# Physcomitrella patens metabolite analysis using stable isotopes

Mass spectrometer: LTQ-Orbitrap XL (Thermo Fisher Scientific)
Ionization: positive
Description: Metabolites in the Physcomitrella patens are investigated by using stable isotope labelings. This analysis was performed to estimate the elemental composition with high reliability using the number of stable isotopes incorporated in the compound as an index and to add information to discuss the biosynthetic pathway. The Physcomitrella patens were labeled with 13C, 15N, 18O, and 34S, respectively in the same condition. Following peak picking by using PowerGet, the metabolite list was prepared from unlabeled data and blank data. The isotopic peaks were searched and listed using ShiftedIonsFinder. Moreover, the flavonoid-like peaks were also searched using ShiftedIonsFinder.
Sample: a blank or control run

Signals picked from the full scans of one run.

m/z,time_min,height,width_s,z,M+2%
405.342,46.96,3.3e3,29,-,-
185.117,47.01,5.7e3,10,-,-
431.338,47.05,1.2e4,342,-,-
428.349,47.05,9.1e3,29,1,-
387.320,47.10,4.9e3,29,-,-
370.332,47.14,8.2e3,19,1,-
392.314,47.14,3.8e3,24,-,-
271.653,47.23,4.2e3,53,-,-
578.511,47.23,3.7e3,43,-,-
775.609,47.32,1.4e4,304,-,-
788.626,47.32,4.9e3,94,1,-
372.348,47.36,7.1e3,14,-,-
725.476,47.36,3.3e3,102,-,-
428.326,47.46,6.6e3,51,-,-
358.980,47.46,3.2e3,16,-,-
428.309,47.46,3.1e3,68,-,-
813.640,47.50,1.0e4,315,-,-
405.307,47.50,6.5e3,38,-,-
809.597,47.50,5.5e3,19,-,-
809.674,47.50,4.7e3,43,1,-
329.279,47.55,3.0e3,119,-,-
435.288,47.59,1.1e4,145,-,-
776.614,47.59,9.3e3,181,-,-
682.635,47.59,5.3e3,347,-,-
722.506,47.59,5.1e3,22,-,-
796.595,47.59,4.6e3,59,-,-
250.210,47.59,3.0e3,57,-,-
470.325,47.72,6.9e3,129,-,-
726.488,47.72,6.5e3,94,1,-
818.212,47.72,5.5e3,219,-,-
681.429,47.72,5.4e3,97,-,-
366.301,47.72,4.4e3,22,-,-
464.323,47.72,3.4e3,27,-,-
269.248,47.72,3.0e3,14,-,-
678.480,47.77,1.1e4,22,1,-
622.438,47.77,1.0e4,164,1,-
370.332,47.77,7.6e3,24,-,-
392.314,47.77,3.8e3,19,-,-
891.279,47.77,2.9e3,108,-,-
279.160,47.82,3.1e4,27,1,-
205.086,47.82,5.3e3,19,-,-
809.611,47.82,3.8e3,22,-,-
149.024,47.86,1.1e4,22,-,-
387.302,47.95,6.0e3,19,-,-
634.453,48.04,1.2e4,32,1,-
428.349,48.04,1.0e4,48,1,-
453.298,48.04,7.3e3,153,1,-
405.332,48.04,7.2e3,81,-,-
865.699,48.04,4.9e3,286,-,-
428.354,48.04,4.6e3,59,-,-
367.264,48.04,4.4e3,248,-,-
810.609,48.04,4.0e3,59,-,-
122.925,48.04,3.2e3,144,-,-
383.259,48.04,3.0e3,16,-,-
703.411,48.04,3.0e3,89,-,-
593.159,48.04,2.9e3,89,-,-
387.321,48.08,4.9e3,132,-,-
197.662,48.08,4.7e3,76,-,-
272.259,48.08,3.7e3,24,-,-
205.195,48.08,3.6e3,19,-,-
428.327,48.13,8.9e3,30,-,-
809.662,48.13,8.1e3,46,1,-
405.312,48.13,7.1e3,35,-,-
809.675,48.13,5.3e3,19,-,-
429.350,48.13,3.1e3,21,-,-
387.324,48.13,3.1e3,122,-,-
416.311,48.17,3.3e3,115,-,-
815.215,48.22,2.6e4,378,-,-
590.427,48.22,2.0e4,27,1,-
368.426,48.22,1.2e4,30,1,-
740.523,48.22,5.2e3,444,-,-
713.475,48.22,5.1e3,97,-,-
1069.672,48.22,3.6e3,150,-,-
388.310,48.26,1.7e4,35,-,-
698.456,48.26,1.4e4,114,-,-
631.499,48.26,6.4e3,124,-,-
642.212,48.26,5.6e3,59,-,-
446.120,48.26,3.2e3,107,-,-
826.517,48.31,7.1e3,19,-,-
546.401,48.40,1.5e4,30,1,-
714.579,48.53,1.1e4,298,-,-
716.523,48.53,3.1e3,163,-,-
502.375,48.62,1.3e4,27,1,-
712.472,48.62,1.0e4,106,-,-
739.455,48.62,4.7e3,114,-,-
516.391,48.62,3.7e3,32,1,-
637.409,48.67,4.1e3,95,-,-
809.686,48.67,3.5e3,24,-,-
713.576,48.71,2.4e4,309,-,-
458.348,48.71,8.6e3,24,1,-
699.459,48.71,7.5e3,111,-,-
472.364,48.71,4.5e3,46,-,-
732.548,48.71,4.0e3,22,-,-
485.385,48.71,3.0e3,124,-,-
508.313,48.71,2.9e3,91,-,-
428.315,48.76,3.4e3,82,-,-
388.310,48.80,1.6e4,43,-,-
817.661,48.80,9.6e3,104,-,-
1135.623,48.80,5.1e3,120,-,-
486.380,48.80,4.0e3,43,-,-
290.848,48.80,3.2e3,297,-,-
710.476,48.80,3.2e3,103,-,-
417.286,48.80,3.0e3,114,-,-
314.270,48.85,4.1e3,19,-,-
272.259,48.85,3.5e3,22,-,-
328.285,48.85,3.1e3,11,-,-
688.522,48.89,4.6e3,33,-,-
284.295,48.94,2.2e4,30,-,-
226.159,48.94,5.5e3,14,-,-
793.620,49.08,4.6e3,181,1,-
285.299,49.08,3.7e3,30,-,-
644.496,49.12,5.7e3,38,-,-
299.258,49.12,4.9e3,24,-,-
484.401,49.12,3.4e3,85,-,-
428.350,49.17,7.1e3,55,-,-
809.661,49.17,5.6e3,24,-,-
809.675,49.17,4.4e3,41,-,-
405.313,49.17,4.3e3,38,-,-
818.663,49.17,2.9e3,88,-,-
428.359,49.17,2.9e3,36,-,-
428.328,49.21,7.1e3,60,-,-
428.354,49.21,6.6e3,22,-,-
1048.906,49.21,6.5e3,126,1,-
809.602,49.21,5.2e3,36,1,-
428.319,49.21,3.8e3,19,-,-
197.663,49.21,3.5e3,49,-,-
717.448,49.21,3.5e3,198,1,-
816.657,49.26,2.0e4,107,-,-
638.609,49.26,1.2e4,183,-,-
1107.628,49.26,8.9e3,149,-,-
370.332,49.26,6.0e3,14,-,-
1085.694,49.26,5.3e3,79,-,-
1120.631,49.26,3.4e3,120,-,-
1043.656,49.26,3.4e3,108,1,-
350.218,49.26,2.9e3,198,-,-
600.469,49.30,8.6e3,19,1,-
646.553,49.30,3.3e3,16,-,-
715.592,49.35,2.9e4,196,1,-
792.629,49.35,2.3e4,296,-,-
415.306,49.35,1.9e4,192,-,-
1047.904,49.35,7.4e3,137,-,-
724.493,49.35,4.0e3,129,-,-
403.233,49.53,9.6e3,14,-,-
387.302,49.53,6.0e3,22,-,-
425.215,49.53,5.6e3,20,-,-
809.612,49.53,4.3e3,43,-,-
310.311,49.58,9.3e3,28,-,-
556.443,49.58,8.0e3,44,-,-
1082.615,49.58,7.7e3,79,1,-
688.491,49.58,4.9e3,185,-,-
714.497,49.58,4.5e3,138,-,-
717.599,49.58,3.2e3,131,-,-
388.310,49.62,1.2e4,28,-,-
568.479,49.62,3.3e3,28,-,-
1083.687,49.67,2.3e4,58,1,-
688.522,49.67,3.6e3,25,-,-
823.546,49.72,2.7e4,103,1,-
1105.669,49.72,2.2e4,56,1,24
1100.714,49.72,2.0e4,56,-,-
690.508,49.72,6.9e3,327,-,-
742.503,49.72,4.6e3,181,-,-
1065.638,49.72,4.1e3,112,-,-
604.443,49.72,3.2e3,77,-,-
1081.612,49.77,1.2e4,117,-,-
512.417,49.77,1.2e4,20,-,-
1108.631,49.77,5.9e3,58,-,-
639.613,49.77,5.4e3,112,-,-
819.594,49.77,5.0e3,109,-,-
1119.629,49.77,4.9e3,124,-,-
1114.730,49.77,3.6e3,92,1,-
701.476,49.77,3.4e3,120,-,-
1027.878,49.77,3.3e3,108,1,-
560.417,49.77,3.0e3,81,-,-
546.598,49.77,2.9e3,187,-,-
328.285,49.81,8.0e3,44,-,-
282.280,49.81,3.5e3,41,-,-
816.215,49.86,1.6e4,533,-,-
406.320,49.86,1.4e4,40,-,-
812.652,49.86,6.3e3,26,-,-
197.666,49.86,5.2e3,23,-,-
578.560,49.86,4.1e3,29,-,-
468.390,49.90,7.1e3,40,1,-
344.280,49.90,3.4e3,23,-,-
524.453,49.90,3.2e3,44,-,-
368.317,50.00,7.0e3,23,-,-
390.299,50.00,4.2e3,23,-,-
1101.718,50.15,1.2e4,27,1,-
424.364,50.15,7.6e3,18,-,-
429.335,50.15,6.2e3,24,-,-
576.375,50.15,4.0e3,15,-,-
556.443,50.25,6.3e3,18,-,-
167.056,50.35,1.9e4,12,-,-
845.619,50.35,1.4e4,51,-,-
298.083,50.35,9.7e3,15,-,-
281.052,50.35,9.5e3,12,-,-
224.064,50.35,9.0e3,15,-,-
149.045,50.35,8.2e3,15,-,-
299.080,50.35,8.0e3,15,-,-
832.606,50.35,7.9e3,101,-,-
241.075,50.35,7.7e3,12,-,-
355.071,50.35,6.9e3,18,-,-
494.174,50.35,5.2e3,15,-,-
594.495,50.35,4.7e3,39,-,-
480.427,50.35,3.6e3,39,-,-
716.553,50.35,3.4e3,90,-,-
429.090,50.35,3.2e3,15,-,-
485.114,50.35,3.0e3,12,-,-
322.078,50.35,2.9e3,12,-,-
512.417,50.45,7.9e3,21,-,-
773.598,50.50,8.8e3,48,1,-
468.390,50.65,9.5e3,15,1,-
550.468,50.75,7.5e3,30,1,-
772.594,50.86,2.2e4,83,-,-
677.434,50.86,1.7e4,57,1,-
424.364,50.86,9.1e3,18,-,-
639.557,50.86,5.9e3,210,-,-
672.527,50.86,5.3e3,113,-,-
699.416,50.90,4.3e3,51,1,-
790.590,50.95,4.5e3,48,1,-
850.213,50.95,4.0e3,51,1,-
788.626,50.95,3.6e3,63,1,-
852.280,50.95,3.0e3,27,-,-
708.477,51.00,1.9e4,51,1,-
777.498,51.00,5.9e3,51,1,-
344.317,51.05,2.2e4,18,1,-
722.492,51.05,1.3e4,39,1,-
380.338,51.05,5.2e3,21,-,-
679.440,51.05,4.3e3,68,-,-
496.385,51.05,3.3e3,63,-,-
506.443,51.10,1.0e4,36,1,-
658.526,51.10,4.0e3,78,-,-
511.398,51.10,3.2e3,21,-,-
746.563,51.15,7.6e3,48,1,-
336.312,51.20,3.6e3,21,-,-
635.450,51.30,5.8e3,98,-,-
598.541,51.30,3.2e3,160,-,-
336.327,51.35,2.5e4,27,1,-
702.537,51.35,1.5e4,48,1,-
584.474,51.35,1.0e4,91,-,-
695.445,51.35,7.5e3,41,-,-
413.267,51.35,4.8e3,24,-,-
828.694,51.35,3.4e3,136,-,-
850.292,51.35,3.2e3,39,1,65
436.343,51.35,3.1e3,21,-,-
445.390,51.35,3.0e3,18,-,-
629.504,51.35,2.9e3,86,-,-
462.416,51.40,8.2e3,33,1,-
851.227,51.50,3.3e3,36,-,-
658.511,51.60,2.1e4,54,1,10
663.466,51.60,6.5e3,62,-,-
401.375,51.60,3.2e3,18,-,-
604.407,51.60,3.1e3,53,-,-
352.322,51.65,2.0e4,24,1,-
648.427,51.65,4.4e3,50,-,-
228.196,51.65,4.3e3,21,-,-
590.391,51.65,3.2e3,18,-,-
953.859,51.65,3.1e3,112,-,-
475.310,51.65,3.1e3,274,-,-
696.477,51.70,2.7e4,50,1,9
882.725,51.70,1.4e4,50,1,-
740.502,51.70,1.2e4,53,1,-
817.212,51.70,1.2e4,163,-,-
674.594,51.70,6.8e3,104,1,-
657.568,51.70,6.3e3,107,1,-
1001.271,51.70,5.8e3,63,1,48
834.719,51.70,5.2e3,156,-,-
730.569,51.70,4.9e3,85,-,-
604.480,51.70,4.1e3,131,-,-
630.408,51.70,3.9e3,86,-,-
794.689,51.70,3.9e3,68,-,-
720.564,51.70,3.7e3,35,-,-
734.543,51.70,3.5e3,32,-,-
722.383,51.70,3.4e3,109,-,-
423.345,51.70,3.3e3,29,-,-
197.674,51.70,3.3e3,36,-,-
792.673,51.75,6.0e3,71,-,-
726.487,51.80,2.7e4,41,1,-
776.234,51.80,1.8e4,107,1,-
1024.655,51.80,1.7e4,53,1,-
992.742,51.80,1.5e4,32,-,-
1295.367,51.80,1.5e4,183,1,73
1072.310,51.80,1.5e4,103,1,78
999.291,51.80,1.4e4,94,1,53
647.424,51.80,1.4e4,47,-,-
710.492,51.80,1.3e4,50,1,-
556.174,51.80,1.3e4,113,-,-
619.440,51.80,1.3e4,23,-,-
1146.328,51.80,1.2e4,142,1,80
1294.366,51.80,1.1e4,198,-,-
999.663,51.80,1.1e4,59,-,-
628.500,51.80,1.0e4,83,-,-
418.390,51.80,9.1e3,26,-,-
666.605,51.80,8.8e3,148,-,-
940.481,51.80,7.2e3,159,1,45
635.414,51.80,7.0e3,17,-,-
826.678,51.80,6.7e3,32,-,-
792.443,51.80,6.3e3,148,-,-
665.434,51.80,6.0e3,53,1,-
798.610,51.80,5.9e3,20,-,-
680.481,51.80,5.7e3,271,-,-
702.552,51.80,5.5e3,56,1,-
793.445,51.80,5.4e3,56,-,-
765.498,51.80,5.2e3,35,1,-
700.537,51.80,5.1e3,62,-,-
641.573,51.80,5.1e3,125,-,-
503.335,51.80,4.7e3,20,-,-
795.509,51.80,4.7e3,26,1,-
534.438,51.80,4.5e3,50,-,-
687.416,51.80,4.5e3,56,-,-
714.553,51.80,4.2e3,76,-,-
718.424,51.80,4.1e3,148,1,-
738.575,51.80,4.0e3,65,-,-
585.478,51.80,4.0e3,83,-,-
655.552,51.80,3.9e3,44,-,-
548.453,51.80,3.7e3,103,-,-
809.707,51.80,3.6e3,77,-,-
197.677,51.80,3.6e3,15,-,-
994.747,51.80,3.5e3,20,-,-
590.464,51.80,3.4e3,163,-,-
768.672,51.80,3.4e3,91,-,-
432.405,51.80,3.3e3,26,-,-
618.495,51.80,3.0e3,67,-,-
188.623,51.80,3.0e3,17,-,-
487.361,51.84,2.0e4,14,1,-
575.414,51.84,1.7e4,29,1,-
415.043,51.84,1.6e4,21,-,-
531.388,51.84,1.5e4,23,1,-
540.448,51.84,1.3e4,59,1,-
496.422,51.84,1.2e4,67,1,-
545.403,51.84,7.7e3,41,-,-
589.430,51.84,6.9e3,17,-,-
761.274,51.84,5.0e3,113,1,-
501.377,51.84,4.9e3,32,-,-
934.809,51.84,4.5e3,103,1,-
633.456,51.84,3.8e3,38,-,-
520.422,51.84,3.1e3,131,-,-
353.121,51.89,8.4e3,18,-,-
172.116,51.89,4.1e3,12,-,-
570.459,51.94,2.9e4,53,1,-
767.158,51.94,1.1e4,15,-,-
993.745,51.94,8.9e3,35,-,-
436.307,51.94,3.9e3,15,-,-
422.291,51.94,3.8e3,15,-,-
997.697,51.94,3.2e3,32,-,-
1099.727,51.94,3.1e3,59,-,-
612.557,51.94,3.1e3,172,-,-
438.380,51.99,2.8e4,55,-,-
591.388,51.99,4.9e3,44,-,-
239.149,51.99,3.1e3,53,-,-
718.548,51.99,3.1e3,121,-,-
1000.667,52.04,5.2e3,68,-,-
385.380,52.04,5.1e3,18,-,-
376.319,52.09,5.2e3,15,-,-
851.279,52.14,7.3e3,26,1,-
850.280,52.14,5.6e3,82,1,60
1016.721,52.14,4.5e3,23,1,-
1016.655,52.14,3.4e3,53,-,-
350.327,52.24,8.8e3,56,1,-
869.460,52.24,6.3e3,127,-,-
852.221,52.24,3.5e3,91,-,-
702.247,52.29,5.3e3,23,-,-
910.648,52.29,5.0e3,44,1,-
667.608,52.29,3.8e3,91,-,-
197.683,52.29,3.6e3,26,-,-
283.176,52.29,3.1e3,61,-,-
483.409,52.33,8.4e3,50,-,-
686.543,52.33,6.6e3,76,1,-
574.367,52.33,5.9e3,56,-,-
333.300,52.33,3.1e3,62,-,-
723.144,52.38,2.9e4,23,1,39
297.083,52.38,1.6e4,23,-,-
223.064,52.38,1.6e4,26,-,-
685.188,52.38,1.5e4,20,1,40
429.090,52.38,1.2e4,23,1,-
707.170,52.38,8.3e3,23,1,34
355.071,52.38,7.7e3,32,-,-
487.298,52.38,5.4e3,59,1,-
703.185,52.38,4.1e3,23,-,-
315.094,52.38,4.1e3,20,-,-
651.147,52.38,3.5e3,20,-,-
298.083,52.38,3.4e3,20,-,-
702.188,52.43,7.3e3,20,1,46
463.132,52.43,3.9e3,26,-,-
446.120,52.48,1.0e4,26,-,-
702.236,52.48,8.3e3,20,1,79
439.383,52.52,6.0e3,52,-,-
453.335,52.57,1.2e4,29,1,-
588.382,52.57,4.5e3,50,-,-
532.437,52.57,4.0e3,38,-,-
604.406,52.57,4.0e3,15,-,-
531.417,52.57,3.9e3,29,-,-
509.280,52.57,3.7e3,56,-,-
1150.325,52.57,3.4e3,174,-,-
589.385,52.57,3.2e3,21,-,-
518.340,52.62,2.8e4,50,1,-
532.356,52.62,2.1e4,47,1,-
394.353,52.62,2.1e4,50,1,-
443.335,52.62,2.0e4,18,1,-
476.411,52.62,1.2e4,38,1,-
462.395,52.62,1.2e4,38,1,-
